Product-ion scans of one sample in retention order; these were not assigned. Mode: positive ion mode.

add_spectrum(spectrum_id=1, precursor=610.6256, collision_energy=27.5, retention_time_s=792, mz_values=[91.0581,133.1046,239.0952,281.2956,282.2796,285.0101,299.0626,299.3063,309.3269,310.3109,327.3375,355.0705,415.1283,565.5683], intensity_values=[15,6,17,51,100,15,11,61,47,93,60,30,6,24])

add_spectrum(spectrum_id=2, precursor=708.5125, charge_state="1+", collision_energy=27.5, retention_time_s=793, mz_values=[55.0296,97.0062,300.8953,439.2057,495.2669,551.3297,555.3254,607.3922,611.3878,663.4548,667.4494], intensity_values=[3,5,5,10,100,78,10,46,10,10,8])

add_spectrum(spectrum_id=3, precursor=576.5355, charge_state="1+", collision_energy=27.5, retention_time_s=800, mz_values=[65.0603,77.9975,97.0060,97.0093,128.9540,214.0283,344.7191,354.1393,452.0682], intensity_values=[39,31,100,60,65,36,32,37,40])

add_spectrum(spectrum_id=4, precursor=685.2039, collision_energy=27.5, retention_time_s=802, mz_values=[90.9773,91.0580,133.1047,167.0559,216.9226,218.9201,225.0436,226.9519,239.0957,285.0103,359.0291,360.0300,419.0872,617.5134], intensity_values=[26,100,29,40,46,47,35,52,49,28,86,92,30,76])

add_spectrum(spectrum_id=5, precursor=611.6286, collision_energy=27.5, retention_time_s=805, mz_values=[66.0592,281.2957,282.2798,282.2986,283.2830,299.3061,300.3094,309.3267,310.3108,310.3303,311.3143,327.3377,328.3409,566.5713], intensity_values=[36,46,96,28,86,55,48,43,75,44,100,51,54,32])

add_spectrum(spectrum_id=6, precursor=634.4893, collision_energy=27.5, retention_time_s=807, mz_values=[90.9772,97.0064,97.0098,158.9642,226.9518,229.1618,229.1721], intensity_values=[17,17,5,33,100,4,4])

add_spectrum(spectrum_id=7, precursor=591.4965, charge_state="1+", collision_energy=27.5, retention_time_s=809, mz_values=[66.0404,85.9804,90.9774,97.0060,97.0090,116.0131,127.1637,204.9963,269.7686,290.7157,313.2743,335.2565,446.9587,591.4969], intensity_values=[19,2,2,5,4,2,2,2,2,2,8,5,2,100])

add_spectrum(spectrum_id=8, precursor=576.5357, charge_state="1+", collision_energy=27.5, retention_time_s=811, mz_values=[90.0512,90.9416,97.0072,128.9536,225.9905], intensity_values=[21,20,100,31,21])

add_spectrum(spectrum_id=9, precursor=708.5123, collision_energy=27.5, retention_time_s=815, mz_values=[55.0295,97.0071,300.8958,306.3597,439.2034,459.0007,495.2673,551.3293,555.3240,607.3925,611.3837,663.4528,667.4468], intensity_values=[4,9,7,3,10,3,100,86,10,47,6,10,9])

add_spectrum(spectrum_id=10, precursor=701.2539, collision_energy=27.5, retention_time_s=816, mz_values=[91.0580,97.0074,167.0557,209.1029,221.0842,225.0432,226.0427,227.0399,239.0953,240.0950,241.0917,299.0620,300.0630,301.0590], intensity_values=[27,19,51,21,16,63,38,33,100,54,45,38,27,33])

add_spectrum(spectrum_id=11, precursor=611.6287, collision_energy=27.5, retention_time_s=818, mz_values=[91.0580,239.0956,281.2956,282.2797,283.2827,299.3063,300.3096,309.3265,310.3112,310.3299,311.3143,327.3371,328.3401,356.0704], intensity_values=[41,39,40,73,61,45,44,47,72,34,100,51,36,59])

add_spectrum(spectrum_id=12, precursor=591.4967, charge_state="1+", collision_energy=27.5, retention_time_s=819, mz_values=[97.0058,97.0090,106.0189,117.8431,135.0001,167.0568,234.1487,239.8728,313.2748,335.2578,419.4772,523.7988,585.5815,591.4973], intensity_values=[7,6,3,3,3,3,3,3,10,4,3,3,3,100])

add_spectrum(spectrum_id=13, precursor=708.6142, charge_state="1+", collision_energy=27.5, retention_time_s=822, mz_values=[55.0295,97.0056,97.0091,232.8972,242.9259,300.8961,439.2047,495.2672,551.3292,555.3231,607.3906,611.3853,663.4569,667.4485], intensity_values=[5,12,8,7,6,11,16,100,87,9,41,9,13,9])

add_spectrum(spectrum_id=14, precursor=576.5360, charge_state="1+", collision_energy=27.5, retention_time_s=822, mz_values=[97.0057,97.0087,165.9755,343.4023,473.1306,524.5240], intensity_values=[100,84,45,45,51,48])

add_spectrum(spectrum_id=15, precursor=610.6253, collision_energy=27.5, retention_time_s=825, mz_values=[73.0475,91.0580,239.0953,281.2954,282.2796,285.0101,299.0619,299.3059,309.3271,310.3109,327.3374,355.0704,415.1291,565.5673], intensity_values=[16,29,38,45,99,30,23,55,41,100,57,77,16,22])

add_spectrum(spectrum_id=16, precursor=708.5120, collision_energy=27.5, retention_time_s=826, mz_values=[55.0295,97.0070,232.8970,242.9245,300.8965,437.3560,439.2036,495.2669,551.3296,555.3235,607.3929,611.3878,663.4550,667.4463], intensity_values=[5,9,6,4,7,4,14,100,99,7,42,13,15,4])

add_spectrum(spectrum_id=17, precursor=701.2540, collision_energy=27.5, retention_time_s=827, mz_values=[91.0580,97.0070,167.0556,169.0526,209.1027,225.0433,226.0426,227.0398,239.0954,240.0952,241.0916,299.0617,300.0627,301.0580], intensity_values=[36,19,62,19,21,84,37,32,100,49,52,39,33,33])

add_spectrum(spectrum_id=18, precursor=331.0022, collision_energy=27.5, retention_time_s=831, mz_values=[80.9485,97.0071,98.9848,159.0420,174.9926,176.9897,215.0836,216.0871], intensity_values=[7,5,100,23,6,12,4,3])

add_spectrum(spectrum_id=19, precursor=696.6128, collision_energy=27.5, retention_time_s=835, mz_values=[59.0613,60.0564,60.0817], intensity_values=[6,3,100])

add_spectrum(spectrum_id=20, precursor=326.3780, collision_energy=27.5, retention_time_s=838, mz_values=[59.0500,88.0765,97.0056,97.0092,98.9847,117.0915,159.0419,172.2064,174.9926,228.8322,235.0503,326.3787], intensity_values=[3,1,3,3,42,2,10,2,9,1,1,100])

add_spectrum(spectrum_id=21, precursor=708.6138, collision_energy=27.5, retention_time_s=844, mz_values=[97.0053,97.0087,228.8894,232.8978,300.8967,368.8841,439.2038,495.2668,551.3300,555.3239,607.3916,611.3857,663.4543,667.4490], intensity_values=[7,15,5,4,4,4,17,100,90,9,51,10,11,8])

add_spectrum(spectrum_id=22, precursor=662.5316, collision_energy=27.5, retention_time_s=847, mz_values=[71.0500,97.0079,128.9538,216.9231,264.9291,382.3034,383.3079,384.3086,385.3218,404.2873,551.4937,552.4976,574.4811,662.5322], intensity_values=[8,15,14,9,14,6,8,10,7,8,7,11,16,100])

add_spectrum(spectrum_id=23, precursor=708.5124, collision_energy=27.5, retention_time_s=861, mz_values=[55.0295,97.0074,216.9227,226.9516,300.8959,439.2034,495.2666,551.3295,555.3242,607.3924,607.4396,611.3856,663.4538,667.4487], intensity_values=[4,11,4,5,7,15,100,88,8,43,4,8,10,7])

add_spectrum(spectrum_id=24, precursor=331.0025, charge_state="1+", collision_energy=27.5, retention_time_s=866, mz_values=[80.9486,97.0063,98.9847,100.9889,159.0419,174.9925,176.9897], intensity_values=[8,5,100,3,23,7,10])

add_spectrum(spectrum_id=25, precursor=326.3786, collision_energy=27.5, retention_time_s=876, mz_values=[59.0500,88.0763,97.0075,98.9848,116.9953,117.0914,159.0420,174.9925,235.0498,326.3786], intensity_values=[4,2,6,54,2,2,14,11,2,100])

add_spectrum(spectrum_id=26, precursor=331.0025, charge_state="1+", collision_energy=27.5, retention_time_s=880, mz_values=[80.9485,97.0068,98.9847,100.9890,159.0420,174.9926,176.9896], intensity_values=[6,4,100,3,24,5,9])

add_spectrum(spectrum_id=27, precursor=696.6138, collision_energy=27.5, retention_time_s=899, mz_values=[90.9772,97.0058,97.0090,102.1282,110.0464,158.9644,161.0450,184.0619,237.1920,288.9212,311.2941,398.3609,440.0179,580.3113], intensity_values=[44,100,97,98,35,48,39,37,41,43,63,38,43,41])

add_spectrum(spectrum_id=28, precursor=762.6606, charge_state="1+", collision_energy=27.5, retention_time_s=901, mz_values=[90.9772,97.0082,158.9642,205.9972,218.9202,226.9520,229.0906,318.3535,354.8944,598.0973,647.7851,659.2505,706.5315,745.7884], intensity_values=[17,59,26,12,57,100,26,12,12,12,13,16,13,13])

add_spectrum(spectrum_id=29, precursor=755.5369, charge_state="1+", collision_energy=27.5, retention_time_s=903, mz_values=[88.1127,90.9772,97.0073,99.0811,409.3322,411.3472,431.3138,433.3290,549.4897,571.4701,687.5547], intensity_values=[4,7,8,4,11,8,15,8,10,8,100])

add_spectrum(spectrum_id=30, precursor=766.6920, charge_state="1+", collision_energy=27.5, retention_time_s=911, mz_values=[60.0817,97.0082,102.1283], intensity_values=[6,6,100])

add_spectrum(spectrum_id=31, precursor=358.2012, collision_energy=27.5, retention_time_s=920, mz_values=[57.9237,66.9288,74.0973,91.0549,97.0064,102.1284,103.0395,107.9676,133.0864,149.0238,164.9208,215.0838,272.9326,275.1413], intensity_values=[30,26,35,100,98,49,42,31,42,42,68,93,33,42])

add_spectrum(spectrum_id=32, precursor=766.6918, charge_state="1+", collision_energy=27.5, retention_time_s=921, mz_values=[60.0816,97.0084,102.1283], intensity_values=[4,4,100])

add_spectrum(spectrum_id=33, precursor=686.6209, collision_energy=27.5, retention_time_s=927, mz_values=[91.0580,97.0072,167.0556,218.9203,225.0433,239.0952,299.0626,359.0289,360.0283,361.0270,374.7990,412.3418,431.0875,634.6803], intensity_values=[64,65,31,36,27,60,29,100,25,57,22,22,22,22])

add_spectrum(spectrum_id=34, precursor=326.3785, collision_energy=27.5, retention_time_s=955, mz_values=[59.0500,97.0083,98.9847,116.9954,117.0915,159.0419,174.9928,183.1023,233.0365,326.3786], intensity_values=[3,2,46,2,2,11,7,2,2,100])

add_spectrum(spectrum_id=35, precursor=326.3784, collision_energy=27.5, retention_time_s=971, mz_values=[59.0500,97.0057,97.0092,98.9848,116.9952,117.0914,159.0421,174.9925,326.3788], intensity_values=[4,3,2,55,2,2,11,9,100])

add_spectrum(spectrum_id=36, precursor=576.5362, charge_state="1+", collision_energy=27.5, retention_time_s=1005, mz_values=[81.0705,95.0862,97.0061,97.0094,102.0921,123.1048,128.9539,202.1085,213.2397,287.7313,293.0474,350.2194,452.1247,569.7605], intensity_values=[32,26,100,60,48,28,39,33,30,30,29,28,30,34])

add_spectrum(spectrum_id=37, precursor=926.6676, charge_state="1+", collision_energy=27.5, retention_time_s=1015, mz_values=[461.1393,464.2357,465.2435,517.2023,520.2983,521.3065,573.2648,576.3611,577.3690,629.3274,632.4238,633.4312,688.4860,689.4939], intensity_values=[14,25,44,27,61,51,30,100,59,18,64,39,59,22])

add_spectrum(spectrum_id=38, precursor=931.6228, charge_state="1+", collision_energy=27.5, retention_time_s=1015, mz_values=[66.1183,103.5101,103.5140,931.6229], intensity_values=[2,2,4,100])

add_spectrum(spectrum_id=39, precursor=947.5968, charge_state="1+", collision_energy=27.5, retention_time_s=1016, mz_values=[65.9911,90.9772,97.0056,97.0087,158.9646,216.9233,226.9521,321.8187,350.4157,563.6590,596.3173,686.0026,862.4950,947.5963], intensity_values=[13,2,2,2,3,1,3,1,1,2,1,1,1,100])

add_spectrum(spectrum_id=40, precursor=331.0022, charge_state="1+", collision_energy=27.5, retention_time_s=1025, mz_values=[80.9485,98.9848,159.0420,174.9924,176.9896], intensity_values=[6,100,24,7,12])

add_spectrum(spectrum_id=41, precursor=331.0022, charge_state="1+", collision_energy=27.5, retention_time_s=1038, mz_values=[80.9486,97.0077,98.9848,159.0420,174.9926,176.9896,215.0834], intensity_values=[6,4,100,22,6,11,4])

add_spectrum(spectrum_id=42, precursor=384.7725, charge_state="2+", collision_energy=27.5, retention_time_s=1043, mz_values=[66.3909,66.3984,66.3998,102.0920,123.1172,128.1075,184.1703,193.1395,202.1076,234.1780,284.1861,384.7731,585.3762,586.3793], intensity_values=[13,5,5,100,15,6,8,7,12,8,7,45,26,6])

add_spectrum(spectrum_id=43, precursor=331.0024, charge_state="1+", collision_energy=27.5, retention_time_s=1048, mz_values=[80.9485,98.9847,116.9951,159.0420,174.9927,176.9895,178.9020,215.0832,237.0469], intensity_values=[6,100,3,25,5,12,3,4,4])

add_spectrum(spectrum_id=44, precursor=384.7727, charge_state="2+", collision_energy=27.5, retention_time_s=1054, mz_values=[62.0609,66.3917,66.3997,81.0706,102.0919,123.1171,193.1387,202.1078,234.1781,273.0289,284.1857,384.7726,585.3755,586.3787], intensity_values=[6,10,6,6,100,17,6,11,8,6,7,37,30,7])

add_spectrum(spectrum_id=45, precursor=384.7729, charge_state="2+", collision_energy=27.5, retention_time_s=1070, mz_values=[62.0609,66.3926,66.3949,81.0706,102.0919,123.1172,184.1698,193.1387,202.1078,234.1779,284.1862,384.7726,585.3759,586.3785], intensity_values=[7,6,8,5,100,17,5,5,7,12,7,40,27,9])

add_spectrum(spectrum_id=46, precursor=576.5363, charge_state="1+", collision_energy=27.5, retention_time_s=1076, mz_values=[68.0955,69.9051,89.0603,90.9775,97.0083,101.0147,102.0920,103.0650,128.9540,176.0022,202.1079,248.0672,410.7708,498.1666], intensity_values=[31,30,48,32,100,33,86,31,57,33,73,33,35,36])

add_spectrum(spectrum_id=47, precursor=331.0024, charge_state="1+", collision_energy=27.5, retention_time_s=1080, mz_values=[80.9486,97.0062,98.9848,159.0420,174.9926,176.9895], intensity_values=[5,5,100,25,5,15])

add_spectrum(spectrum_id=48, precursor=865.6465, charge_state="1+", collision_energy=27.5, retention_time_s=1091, mz_values=[88.1127,97.0076,521.4578,541.4251,543.4392,547.4733,549.4897,569.4554,797.6640], intensity_values=[5,6,11,3,13,5,4,8,100])

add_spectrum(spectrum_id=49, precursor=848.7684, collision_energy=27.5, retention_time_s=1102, mz_values=[74.0972,97.0073], intensity_values=[100,6])

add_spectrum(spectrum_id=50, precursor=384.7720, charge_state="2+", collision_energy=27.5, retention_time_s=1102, mz_values=[62.0609,81.0706,97.0059,97.0093,102.0919,123.1173,202.1077,228.7734,234.1782,284.1861,302.1968,384.7727,585.3760,586.3791], intensity_values=[7,5,10,5,100,16,7,4,9,5,4,35,28,5])

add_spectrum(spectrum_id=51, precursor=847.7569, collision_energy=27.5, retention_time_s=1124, mz_values=[67.0550,81.0706,83.0864,95.0862,97.0055,97.0091,97.1018,109.1017,218.9201,226.9519,550.4924,574.4875,575.4963,576.5012], intensity_values=[54,76,65,100,84,85,69,59,58,68,57,94,51,78])

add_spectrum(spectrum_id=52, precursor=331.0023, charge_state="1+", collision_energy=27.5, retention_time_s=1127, mz_values=[80.9486,97.0064,98.9847,159.0419,174.9923,176.9895,178.9026], intensity_values=[6,3,100,28,6,12,3])

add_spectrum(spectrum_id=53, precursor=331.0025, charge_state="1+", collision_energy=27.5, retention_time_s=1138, mz_values=[80.9486,97.0066,98.9848,100.9890,159.0419,174.9926,176.9894,215.0836], intensity_values=[8,11,100,3,28,4,15,4])

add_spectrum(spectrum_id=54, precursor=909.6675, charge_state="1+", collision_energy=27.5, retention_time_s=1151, mz_values=[80.9486,95.0863,97.0088,547.4721,564.5065,569.4544,575.5033,597.4867,851.7112], intensity_values=[100,4,4,5,4,8,3,10,67])

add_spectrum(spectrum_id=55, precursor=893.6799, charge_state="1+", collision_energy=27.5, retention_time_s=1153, mz_values=[88.1127,547.4733,549.4890,569.4554,571.4708,825.6956], intensity_values=[3,7,12,9,15,100])

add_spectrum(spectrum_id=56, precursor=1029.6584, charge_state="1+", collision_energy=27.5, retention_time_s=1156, mz_values=[90.9773,158.9644,226.9518,825.6949], intensity_values=[100,89,26,5])

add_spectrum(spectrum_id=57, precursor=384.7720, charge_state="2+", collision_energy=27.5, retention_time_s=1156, mz_values=[62.0609,66.1523,81.0706,102.0919,123.1173,184.1700,202.1075,234.1779,284.1861,302.1968,334.7285,384.7729,585.3760,586.3781], intensity_values=[8,13,4,100,19,5,10,8,6,5,5,34,30,8])

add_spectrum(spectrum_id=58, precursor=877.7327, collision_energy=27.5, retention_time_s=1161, mz_values=[74.0972,75.1005,595.4713,597.4868,623.5023,877.7257], intensity_values=[100,8,5,4,5,35])

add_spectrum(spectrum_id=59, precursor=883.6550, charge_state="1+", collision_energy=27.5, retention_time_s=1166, mz_values=[80.9486,97.0076,549.4877,569.4548,571.4710,825.6953], intensity_values=[100,6,7,7,7,72])

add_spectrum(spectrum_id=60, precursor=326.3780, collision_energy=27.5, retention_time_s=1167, mz_values=[59.0500,88.0764,89.0603,97.0076,98.9848,117.0915,159.0421,174.9927,235.0497,326.3787], intensity_values=[4,2,1,6,44,3,11,9,1,100])

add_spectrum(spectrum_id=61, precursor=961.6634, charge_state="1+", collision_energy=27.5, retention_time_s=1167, mz_values=[95.0859,97.0055,97.0083,266.7148,547.4720,549.4888,569.4557,571.4716,571.5128,825.6953], intensity_values=[3,3,8,3,9,14,14,18,4,100])

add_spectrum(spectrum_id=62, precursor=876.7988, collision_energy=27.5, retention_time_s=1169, mz_values=[74.0608,74.0972,97.0069], intensity_values=[4,100,6])

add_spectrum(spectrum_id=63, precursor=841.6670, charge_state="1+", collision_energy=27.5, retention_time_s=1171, mz_values=[97.0066,228.2649,293.2093,463.2582,488.8008,495.4411,504.4537,517.4237,523.4709,537.5959,545.4543,585.4473,773.6640,807.9898], intensity_values=[34,7,9,7,7,9,7,12,16,7,13,7,100,7])

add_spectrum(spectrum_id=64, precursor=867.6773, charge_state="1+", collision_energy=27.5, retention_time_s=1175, mz_values=[88.1128,97.0061,521.4578,523.4739,543.4398,545.4548,571.4713,799.6800], intensity_values=[3,5,10,5,15,5,6,100])

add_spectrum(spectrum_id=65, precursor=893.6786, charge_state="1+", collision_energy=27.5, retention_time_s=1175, mz_values=[88.1128,547.4749,549.4888,569.4553,571.4707,825.6956], intensity_values=[4,7,10,10,14,100])

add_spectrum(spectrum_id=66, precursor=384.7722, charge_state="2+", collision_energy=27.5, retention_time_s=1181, mz_values=[62.0608,97.0061,102.0919,123.1172,128.1074,202.1075,234.1775,284.1863,302.1967,384.7728,585.3765,586.3781], intensity_values=[6,11,100,19,4,9,9,7,3,48,31,6])

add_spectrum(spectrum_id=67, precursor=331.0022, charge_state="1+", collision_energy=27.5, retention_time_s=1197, mz_values=[80.9486,97.0073,98.9848,159.0420,174.9925,176.9896], intensity_values=[5,10,100,23,7,12])

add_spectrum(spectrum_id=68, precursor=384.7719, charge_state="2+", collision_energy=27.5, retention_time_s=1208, mz_values=[62.0609,66.3881,81.0706,84.0814,97.0085,102.0919,123.1173,193.1389,202.1080,234.1787,284.1857,384.7726,585.3757,586.3776], intensity_values=[7,11,7,4,3,100,17,6,10,7,8,38,29,3])

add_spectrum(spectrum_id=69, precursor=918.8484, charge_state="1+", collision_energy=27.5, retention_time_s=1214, mz_values=[88.0764,88.1127], intensity_values=[12,100])

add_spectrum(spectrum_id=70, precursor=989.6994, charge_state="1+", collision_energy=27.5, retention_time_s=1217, mz_values=[94.8587,97.0075,549.4887,571.4711,575.5047,577.5208,597.4855,599.5026,853.7269], intensity_values=[4,9,10,11,7,6,11,7,100])

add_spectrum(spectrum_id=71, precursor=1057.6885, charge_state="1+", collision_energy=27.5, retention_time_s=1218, mz_values=[90.9773,158.9644,226.9518,853.7267], intensity_values=[100,97,31,6])

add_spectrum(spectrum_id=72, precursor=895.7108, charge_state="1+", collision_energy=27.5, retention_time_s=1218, mz_values=[97.0078,183.8312,184.9659,185.0310,273.0864,280.0270,325.0612,398.8283,448.9160,449.1361,477.2959,645.6453,772.1766,827.7107], intensity_values=[29,20,18,20,17,18,20,20,23,19,20,20,19,100])

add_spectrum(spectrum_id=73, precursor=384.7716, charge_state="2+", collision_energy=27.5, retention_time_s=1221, mz_values=[62.0608,66.0201,81.0706,97.0061,102.0919,103.0952,123.1171,128.1071,202.1079,234.1779,284.1860,384.7726,585.3756,586.3773], intensity_values=[7,17,5,5,100,5,19,4,9,11,9,37,34,6])

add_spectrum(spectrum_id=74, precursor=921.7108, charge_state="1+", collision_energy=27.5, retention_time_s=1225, mz_values=[88.1127,94.8589,549.4890,571.4708,575.5046,577.5204,597.4865,599.5020,853.7269], intensity_values=[3,4,7,9,6,6,11,8,100])

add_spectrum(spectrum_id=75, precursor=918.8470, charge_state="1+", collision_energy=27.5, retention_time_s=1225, mz_values=[88.0764,88.1127], intensity_values=[12,100])

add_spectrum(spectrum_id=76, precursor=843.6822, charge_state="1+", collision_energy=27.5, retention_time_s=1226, mz_values=[67.9150,97.0060,104.9877,160.0680,172.0101,203.2514,216.8784,221.9010,234.8708,299.2963,403.2169,547.8475,654.3234,729.1396], intensity_values=[35,100,41,40,34,42,40,38,47,46,46,39,43,55])

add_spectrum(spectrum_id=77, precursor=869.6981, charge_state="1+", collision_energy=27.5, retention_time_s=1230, mz_values=[71.0862,97.0081,129.8765,228.7414,228.7507,302.0948,394.3686,401.2873,529.2328,636.1775,668.7845,731.0812,794.5579,819.6786], intensity_values=[15,100,13,18,16,14,14,16,15,16,15,17,14,15])

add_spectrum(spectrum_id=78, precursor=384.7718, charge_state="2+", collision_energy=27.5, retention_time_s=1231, mz_values=[62.0608,66.3882,81.0706,97.0077,102.0919,123.1172,184.1701,202.1078,234.1777,284.1866,302.1967,384.7726,585.3763,586.3788], intensity_values=[6,13,5,5,100,19,4,8,6,8,4,37,27,7])

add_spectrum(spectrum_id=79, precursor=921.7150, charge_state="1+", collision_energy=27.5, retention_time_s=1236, mz_values=[88.1127,90.9772,94.8587,97.0077,549.4880,571.4720,575.5042,577.5195,597.4865,599.5024,853.7265], intensity_values=[3,3,4,3,6,8,9,5,11,8,100])

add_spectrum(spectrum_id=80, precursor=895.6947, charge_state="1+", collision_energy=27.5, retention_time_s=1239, mz_values=[91.9682,549.4890,551.5045,571.4708,573.4863,827.7111], intensity_values=[4,15,6,21,7,100])

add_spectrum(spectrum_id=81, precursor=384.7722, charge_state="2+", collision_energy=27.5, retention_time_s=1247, mz_values=[62.0609,66.3864,81.0706,97.0072,102.0919,123.1173,193.1391,202.1077,234.1778,284.1864,334.7285,384.7726,585.3760,586.3774], intensity_values=[10,15,6,6,100,17,4,13,8,4,5,58,34,7])

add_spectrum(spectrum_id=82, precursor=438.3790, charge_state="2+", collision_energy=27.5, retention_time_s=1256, mz_values=[80.9485,89.0603,90.9773,97.0083,107.0708,107.9673,133.0862,149.1175,151.0968,158.9644,177.1126,195.1232,216.9230,239.1493], intensity_values=[15,73,11,20,7,11,99,12,14,12,17,6,14,100])

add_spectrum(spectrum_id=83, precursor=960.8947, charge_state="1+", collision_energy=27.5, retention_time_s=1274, mz_values=[97.0078,102.1283], intensity_values=[4,100])

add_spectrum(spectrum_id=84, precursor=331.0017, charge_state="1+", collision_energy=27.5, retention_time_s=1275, mz_values=[80.9486,98.9848,159.0210,159.0420,174.9922,176.9895], intensity_values=[5,100,3,28,7,11])

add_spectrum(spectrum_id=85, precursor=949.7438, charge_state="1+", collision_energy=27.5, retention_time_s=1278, mz_values=[88.1128,97.9734,577.5203,599.5020,603.5352,625.5172,881.7579], intensity_values=[4,4,10,16,6,10,100])

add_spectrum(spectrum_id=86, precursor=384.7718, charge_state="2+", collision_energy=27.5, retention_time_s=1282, mz_values=[62.0609,65.7988,65.8008,81.0706,97.0086,102.0919,123.1172,202.1080,234.1781,284.1863,384.7727,467.3490,585.3757,586.3796], intensity_values=[9,13,9,6,4,100,17,13,8,5,38,4,31,9])

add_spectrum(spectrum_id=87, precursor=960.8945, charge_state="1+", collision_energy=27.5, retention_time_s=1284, mz_values=[102.1283], intensity_values=[100])

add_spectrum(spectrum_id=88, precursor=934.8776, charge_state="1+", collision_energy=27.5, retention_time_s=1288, mz_values=[74.0972,102.1283], intensity_values=[6,100])

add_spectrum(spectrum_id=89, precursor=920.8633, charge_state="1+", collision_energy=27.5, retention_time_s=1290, mz_values=[88.0764,88.1128], intensity_values=[12,100])

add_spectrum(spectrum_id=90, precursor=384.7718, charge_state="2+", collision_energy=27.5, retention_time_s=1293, mz_values=[62.0609,65.7998,65.8017,81.0706,97.0060,102.0919,123.1172,193.1392,202.1079,234.1781,284.1865,384.7727,585.3761,586.3779], intensity_values=[8,13,7,5,4,100,18,5,10,6,7,34,30,6])

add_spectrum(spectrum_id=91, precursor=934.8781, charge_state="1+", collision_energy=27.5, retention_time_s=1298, mz_values=[102.1283], intensity_values=[100])

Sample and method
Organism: Homo sapiens
Mass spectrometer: Thermo Q Exactive Orbitrap
Treatment: adipogenic differentiation cocktail
Material: Adipocyte spheroids
Time: day 19
Method: hexane phase; reversed phase C18; positive mode
Strain: TERT-hWA
Extract: hexane phase
Title: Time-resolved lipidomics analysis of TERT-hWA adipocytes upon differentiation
